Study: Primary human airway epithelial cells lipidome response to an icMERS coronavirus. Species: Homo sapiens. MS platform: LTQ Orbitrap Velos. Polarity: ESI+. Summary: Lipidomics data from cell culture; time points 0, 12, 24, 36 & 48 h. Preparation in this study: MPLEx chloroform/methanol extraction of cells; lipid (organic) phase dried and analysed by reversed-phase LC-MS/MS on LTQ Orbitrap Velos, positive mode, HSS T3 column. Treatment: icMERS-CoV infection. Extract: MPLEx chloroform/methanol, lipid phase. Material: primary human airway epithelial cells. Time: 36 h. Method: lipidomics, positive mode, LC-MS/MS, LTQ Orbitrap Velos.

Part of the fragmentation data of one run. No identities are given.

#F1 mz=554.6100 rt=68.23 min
296.3314 <25> 297.3348 <34> 298.3381 <5> 300.3263 <3> 301.3295 <4> 535.6012 <18> 536.6046 <6> 554.6148 <100>

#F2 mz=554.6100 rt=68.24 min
535.8599 <28> 536.8132 <3> 554.6066 <100>

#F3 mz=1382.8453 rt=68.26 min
647.5989 <47> 757.7584 <61> 780.5145 <100> 795.8094 <51> 797.7540 <51> 809.7063 <78> 837.6853 <79> 848.5576 <70> 957.0856 <68> 1025.2917 <55> 1128.2036 <77> 1324.3466 <54> 1365.5255 <95> 1366.4427 <84>

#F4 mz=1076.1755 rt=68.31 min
268.3003 <10> 296.3314 <30> 300.3262 <3> 392.3312 <2> 490.3083 <11> 491.3114 <3> 506.5664 <5> 524.5770 <95> 534.5984 <6> 538.5921 <6> 552.6083 <100>

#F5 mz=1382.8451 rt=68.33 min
536.5452 <28> 778.7097 <54> 780.6198 <42> 798.7581 <27> 824.7800 <27> 909.0956 <24> 1117.0885 <27> 1143.1122 <39> 1253.0785 <29> 1294.3667 <31> 1346.4443 <45> 1348.5125 <25> 1364.5352 <100> 1365.4131 <82>

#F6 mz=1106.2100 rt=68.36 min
296.3311 <4> 297.3346 <3> 552.6075 <49> 553.6109 <100> 554.6142 <51>

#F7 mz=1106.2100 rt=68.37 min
552.7274 <50> 553.6989 <100> 554.6648 <50>

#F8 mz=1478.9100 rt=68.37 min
575.7448 <22> 601.6830 <56> 602.6936 <20> 603.6102 <25> 604.7401 <20> 629.6929 <43> 849.5962 <72> 850.6428 <31> 875.7212 <100> 876.5836 <90> 877.6893 <85> 878.6869 <94> 903.7203 <56> 904.7462 <42>

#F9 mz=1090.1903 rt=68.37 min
282.3157 <9> 296.3312 <25> 300.3257 <3> 504.3243 <2> 520.5816 <5> 534.5981 <5> 538.5922 <96> 552.6080 <100>

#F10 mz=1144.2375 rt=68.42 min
490.4547 <43> 518.4288 <7> 532.4512 <100> 533.5531 <41> 539.5602 <8> 557.6390 <10> 582.5351 <9> 583.6710 <12> 592.7812 <24> 996.2188 <10> 1084.5029 <6> 1108.4076 <7> 1126.2668 <20> 1135.7267 <6>

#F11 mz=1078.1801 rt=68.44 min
268.3002 <11> 269.3035 <7> 296.3311 <30> 297.3346 <23> 392.3312 <7> 490.3078 <37> 491.3113 <27> 524.5765 <50> 525.5803 <94> 526.5835 <44> 535.5999 <6> 552.6077 <50> 553.6112 <100> 554.6145 <54>

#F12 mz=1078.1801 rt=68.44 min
490.3904 <30> 491.3961 <25> 524.6707 <49> 525.6854 <89> 526.6821 <39> 552.7256 <52> 553.7041 <100> 554.7106 <46>

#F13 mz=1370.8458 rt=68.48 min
325.1879 <90> 339.1728 <44> 429.3713 <73> 443.3640 <57> 471.5013 <47> 533.4506 <55> 534.4628 <57> 637.4218 <55> 638.5497 <57> 678.5836 <43> 769.6660 <63> 796.1460 <66> 822.7408 <43> 1198.8005 <100>

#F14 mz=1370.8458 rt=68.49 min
325.3081 <64> 339.2735 <34> 365.3168 <36> 429.3079 <100> 483.2632 <38> 533.4152 <67> 559.4482 <52> 587.6423 <35> 663.6492 <44> 703.4774 <39> 873.8281 <49> 899.5918 <46> 989.7292 <34> 1197.8730 <64>

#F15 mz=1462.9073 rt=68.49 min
325.2930 <72> 429.3269 <63> 589.7181 <39> 601.6991 <40> 615.8118 <38> 849.6021 <69> 861.6787 <100> 863.6746 <56> 875.7113 <68> 877.7756 <71> 889.7134 <78> 1212.9634 <63> 1290.9861 <51> 1445.8287 <43>

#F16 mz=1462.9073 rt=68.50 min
325.3057 <78> 351.2717 <58> 429.3810 <100> 443.3713 <69> 457.4467 <52> 469.4132 <43> 509.4739 <58> 533.4052 <65> 575.7091 <45> 637.5910 <62> 665.5875 <45> 873.8110 <48> 1211.9673 <54> 1444.6729 <49>

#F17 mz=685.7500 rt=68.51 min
109.1015 <3> 132.1383 <20> 133.1415 <8> 149.0449 <4> 184.0736 <4> 296.3313 <9> 297.3347 <13> 298.3380 <5> 359.0284 <5> 360.0291 <5> 536.6045 <5> 552.6097 <5> 553.6111 <39> 554.6147 <100>

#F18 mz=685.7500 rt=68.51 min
552.8912 <10> 553.8024 <62> 554.7267 <100> 555.5253 <4>

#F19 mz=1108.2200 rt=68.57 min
296.3324 <2> 297.3362 <4> 536.6051 <2> 552.6080 <16> 553.6113 <68> 554.6149 <100> 555.6182 <67> 556.6205 <15>

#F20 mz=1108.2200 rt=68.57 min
552.7653 <19> 553.7313 <68> 554.7062 <100> 555.6831 <70> 556.6804 <19>

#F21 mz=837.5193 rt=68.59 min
264.2855 <28> 340.0427 <13> 445.5275 <56> 463.5135 <100> 502.6121 <28> 503.5899 <10> 528.6143 <9> 529.6019 <5> 554.6517 <16> 555.6366 <8> 580.7247 <5> 777.7148 <12> 778.7555 <19> 820.4003 <23>

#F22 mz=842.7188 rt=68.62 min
184.0154 <52> 546.5507 <23> 547.5735 <17> 548.5789 <28> 559.5353 <12> 572.5549 <23> 573.6039 <37> 574.5861 <70> 576.6301 <17> 587.6278 <13> 658.7780 <30> 808.8771 <12> 825.9146 <37> 826.8290 <100>

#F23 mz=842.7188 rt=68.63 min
184.0814 <15> 519.5524 <11> 521.6488 <8> 545.5856 <35> 547.5706 <42> 571.5856 <34> 573.6283 <100> 575.6205 <22> 599.6241 <12> 601.6550 <13> 657.7169 <35> 807.8591 <15> 825.0641 <17> 825.8605 <88>

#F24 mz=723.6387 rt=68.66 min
599.6198 <46> 625.6320 <61> 627.0018 <10> 663.7233 <17> 664.7574 <15> 665.7078 <12> 666.8849 <13> 679.6003 <11> 681.6913 <21> 687.8641 <10> 688.7020 <11> 704.8459 <57> 705.8896 <100> 706.7166 <66>

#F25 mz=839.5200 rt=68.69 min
184.0924 <7> 264.3283 <7> 340.1100 <15> 341.1154 <10> 342.0051 <8> 447.5325 <46> 463.5638 <82> 465.5671 <100> 762.7014 <22> 779.8799 <24> 780.8636 <36> 792.8187 <37> 821.8925 <35> 822.7278 <27>

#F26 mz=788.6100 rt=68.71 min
184.1020 <100> 185.0489 <4> 265.3083 <3> 502.5685 <6> 503.6077 <14> 531.7076 <3> 552.7306 <32> 603.6635 <29> 769.9087 <6> 770.9176 <8>

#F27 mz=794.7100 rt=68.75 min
493.5316 <18> 494.5298 <51> 495.5183 <56> 521.5991 <33> 522.5717 <91> 523.5771 <100> 548.5817 <33> 549.5970 <47> 550.5912 <18> 551.5897 <26> 576.6097 <35> 577.6145 <50> 777.8068 <58> 794.7144 <16>

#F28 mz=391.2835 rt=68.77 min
71.0983 <14> 113.0814 <29> 148.9807 <82> 167.0192 <16> 260.1246 <2> 261.1243 <18> 279.1403 <100> 373.2957 <7>

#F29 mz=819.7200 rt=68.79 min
519.5654 <15> 520.5762 <28> 521.5516 <10> 522.5901 <18> 547.5992 <49> 548.5980 <100> 549.5413 <6> 550.6005 <8> 573.5695 <5> 574.6155 <11> 575.6351 <13> 576.6182 <31> 602.6450 <8> 802.8455 <39>

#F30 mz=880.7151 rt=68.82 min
197.1076 <14> 237.1534 <4> 263.2024 <5> 283.2461 <4> 331.2773 <4> 455.2825 <4> 511.4494 <4> 579.7661 <3> 581.5818 <5> 598.8081 <3> 713.6400 <5> 821.7443 <8> 824.8768 <6> 863.6429 <100>

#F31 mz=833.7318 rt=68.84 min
184.0355 <40> 355.1741 <19> 356.1806 <21> 357.0828 <12> 534.6312 <11> 536.5551 <10> 550.6887 <10> 562.6004 <11> 648.7289 <16> 709.8806 <23> 774.7795 <20> 775.7484 <14> 815.8705 <100> 816.8187 <54>

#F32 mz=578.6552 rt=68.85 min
95.0857 <78> 97.1014 <45> 109.1014 <53> 294.3159 <70> 324.3628 <83> 560.6136 <100>

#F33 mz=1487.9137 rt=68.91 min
575.6439 <28> 715.8626 <25> 867.7356 <33> 873.0482 <39> 885.8094 <56> 887.7698 <40> 895.6910 <49> 899.9082 <53> 902.5870 <29> 1297.3606 <27> 1385.5634 <27> 1459.5583 <31> 1471.4407 <100> 1472.7362 <27>

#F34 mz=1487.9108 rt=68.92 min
603.8871 <41> 849.7434 <38> 867.5430 <37> 872.8436 <74> 877.6907 <50> 881.5493 <35> 883.5945 <51> 885.6901 <100> 895.6921 <44> 899.6759 <41> 914.7046 <40> 1208.0818 <52> 1452.5005 <39> 1469.7822 <88>

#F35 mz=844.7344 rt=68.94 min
95.0857 <7> 109.1012 <5> 121.1012 <5> 123.1169 <4> 135.1168 <4> 184.0735 <100> 185.0771 <10> 237.2213 <5> 546.4604 <4> 547.4725 <7> 548.4759 <14> 573.4878 <9> 574.4918 <20> 576.5062 <3>

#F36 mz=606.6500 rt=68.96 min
284.3107 <100> 285.0842 <3> 312.3637 <6> 326.3899 <3> 341.3596 <3> 588.7581 <12> 589.7748 <5>

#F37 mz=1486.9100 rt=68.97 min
789.2888 <29> 880.7325 <57> 881.5757 <27> 891.8024 <39> 900.7321 <39> 910.7417 <50> 911.4843 <34> 1035.9297 <29> 1051.0803 <34> 1063.5427 <30> 1138.1416 <33> 1417.3070 <43> 1468.8436 <100> 1469.7412 <34>

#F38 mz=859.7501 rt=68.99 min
184.0907 <45> 549.7677 <8> 562.5679 <8> 575.7471 <12> 576.6525 <8> 577.7686 <22> 590.5975 <8> 674.8510 <55> 718.8947 <42> 799.8983 <20> 823.9409 <12> 841.2919 <11> 842.0419 <100> 842.8445 <48>

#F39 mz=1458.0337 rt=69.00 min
820.6903 <45> 853.7667 <56> 856.7996 <41> 872.7704 <50> 879.7717 <43> 881.6914 <37> 900.0431 <38> 907.1737 <41> 926.9003 <37> 1318.3407 <36> 1356.4314 <37> 1423.2926 <60> 1440.4236 <74> 1441.4513 <100>

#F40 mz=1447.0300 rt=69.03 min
853.7252 <31> 854.7816 <24> 856.5972 <48> 860.8989 <36> 869.7024 <36> 871.7251 <77> 872.5502 <50> 881.5366 <20> 1328.5122 <32> 1373.4119 <21> 1386.4214 <24> 1398.3466 <20> 1429.4103 <100> 1430.5927 <25>

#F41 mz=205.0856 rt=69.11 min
119.0227 <10> 130.1622 <15> 149.1450 <100> 162.1189 <3> 163.0263 <8> 164.1180 <18> 177.2096 <4> 188.1429 <10> 196.0287 <2> 203.1967 <14>

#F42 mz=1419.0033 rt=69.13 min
688.5171 <23> 815.6925 <25> 816.8318 <20> 841.0468 <22> 842.7106 <22> 843.6820 <63> 844.8477 <39> 867.8842 <22> 872.8602 <20> 1119.0040 <26> 1164.3949 <27> 1271.4772 <22> 1287.2986 <24> 1401.4640 <100>

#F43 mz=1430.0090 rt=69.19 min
577.6340 <23> 667.4224 <17> 817.7604 <17> 819.8851 <20> 824.7001 <18> 842.9211 <18> 851.7927 <55> 852.6604 <82> 853.6227 <59> 867.5667 <22> 993.8801 <16> 1370.5861 <17> 1387.0730 <55> 1412.4368 <100>

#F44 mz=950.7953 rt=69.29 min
491.4756 <21> 493.5150 <52> 509.4770 <30> 521.4299 <34> 537.5857 <23> 552.6989 <100> 553.7809 <55> 603.6858 <39> 619.6091 <24> 763.7690 <26> 773.7384 <19> 774.8488 <18> 791.7979 <33> 933.0237 <18>

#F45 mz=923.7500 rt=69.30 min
552.7402 <44> 553.7443 <100> 554.7421 <32> 555.7830 <2> 640.9449 <2> 641.8038 <2> 783.7715 <3> 863.9578 <2> 864.9310 <5> 865.8674 <49> 888.6965 <2> 905.0563 <5> 906.0880 <14> 907.0205 <9>

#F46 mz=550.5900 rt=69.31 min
95.0856 <2> 97.1013 <3> 109.1013 <1> 111.1169 <2> 121.1012 <1> 123.1169 <1> 135.1170 <1> 282.3158 <5> 294.3156 <3> 296.3316 <3> 298.3109 <2> 300.3261 <18> 532.5825 <2> 550.5854 <100>

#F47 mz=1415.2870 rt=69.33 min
633.7909 <39> 785.8197 <67> 813.6620 <33> 827.5533 <39> 841.7905 <39> 964.1320 <43> 1135.6854 <47> 1176.2263 <31> 1245.9971 <41> 1301.5103 <40> 1326.5646 <68> 1372.6201 <38> 1397.7152 <50> 1398.5824 <100>

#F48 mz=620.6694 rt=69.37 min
284.3345 <100> 602.7248 <17> 603.7506 <12>

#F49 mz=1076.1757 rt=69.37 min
268.3003 <10> 296.3315 <29> 300.3264 <3> 506.5667 <6> 524.5771 <96> 534.5981 <6> 552.6083 <100>

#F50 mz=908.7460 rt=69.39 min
197.0489 <43> 561.6864 <17> 587.7321 <23> 599.7309 <17> 609.6637 <14> 623.6310 <14> 626.7067 <39> 628.7651 <62> 637.7583 <13> 823.9771 <26> 863.8456 <79> 890.1078 <21> 891.0747 <81> 891.8947 <100>

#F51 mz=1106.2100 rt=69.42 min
296.3317 <4> 297.3338 <3> 552.6076 <49> 553.6112 <100> 554.6146 <53>

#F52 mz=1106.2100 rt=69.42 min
552.7214 <49> 553.6987 <100> 554.6749 <51> 555.3595 <2>

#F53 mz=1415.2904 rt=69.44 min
627.9241 <67> 777.2142 <44> 786.7421 <63> 802.6630 <83> 804.7220 <44> 810.9470 <43> 813.8702 <40> 1025.1316 <44> 1044.1355 <40> 1158.0808 <42> 1295.5897 <43> 1346.5343 <38> 1371.5201 <100> 1397.3374 <67>

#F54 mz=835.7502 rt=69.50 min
535.5638 <29> 536.5807 <22> 537.5654 <18> 549.6505 <17> 550.6105 <18> 562.6314 <15> 563.6312 <25> 564.5755 <31> 577.5775 <15> 578.7159 <21> 776.7167 <100> 779.7568 <88> 817.8186 <48> 818.9298 <50>

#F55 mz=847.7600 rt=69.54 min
547.6497 <32> 548.6218 <59> 549.5769 <3> 550.6309 <3> 574.7889 <3> 575.6687 <46> 576.6339 <100> 577.6495 <9> 578.6465 <8> 603.6624 <2> 604.6743 <6> 812.9436 <3> 830.0918 <4> 830.9008 <40>

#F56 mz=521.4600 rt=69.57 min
123.0819 <21> 135.0455 <21> 183.1118 <37> 211.1645 <53> 219.1858 <24> 237.1986 <91> 247.2045 <19> 264.2747 <27> 265.2439 <100> 285.2287 <57> 321.2669 <20> 447.4976 <22> 502.6108 <20> 503.5713 <37>

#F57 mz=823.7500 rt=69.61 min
521.5807 <12> 522.5823 <57> 523.5750 <100> 524.5699 <75> 549.6271 <24> 550.6304 <60> 551.6279 <81> 552.5956 <68> 576.6282 <24> 577.6278 <57> 578.6311 <56> 605.6785 <25> 606.6652 <26> 806.8932 <55>

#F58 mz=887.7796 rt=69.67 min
504.3493 <14> 549.8137 <12> 587.7298 <16> 588.7760 <34> 589.7208 <16> 602.7776 <12> 604.8252 <19> 616.7126 <12> 702.8333 <21> 827.8949 <27> 853.0475 <16> 869.2236 <13> 870.0000 <83> 870.9344 <100>

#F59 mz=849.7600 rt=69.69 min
548.6174 <36> 549.6139 <67> 550.5889 <58> 551.5890 <15> 552.6428 <13> 575.6850 <17> 576.6491 <54> 577.6301 <100> 578.6147 <86> 603.6770 <10> 604.6465 <15> 605.6528 <12> 606.6528 <11> 832.8961 <64>

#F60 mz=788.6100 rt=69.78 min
184.0691 <100> 185.0424 <6> 504.5262 <3> 524.5229 <2> 531.5485 <2> 552.7188 <12> 603.7310 <22> 769.8984 <10> 770.8859 <12> 771.8274 <2>
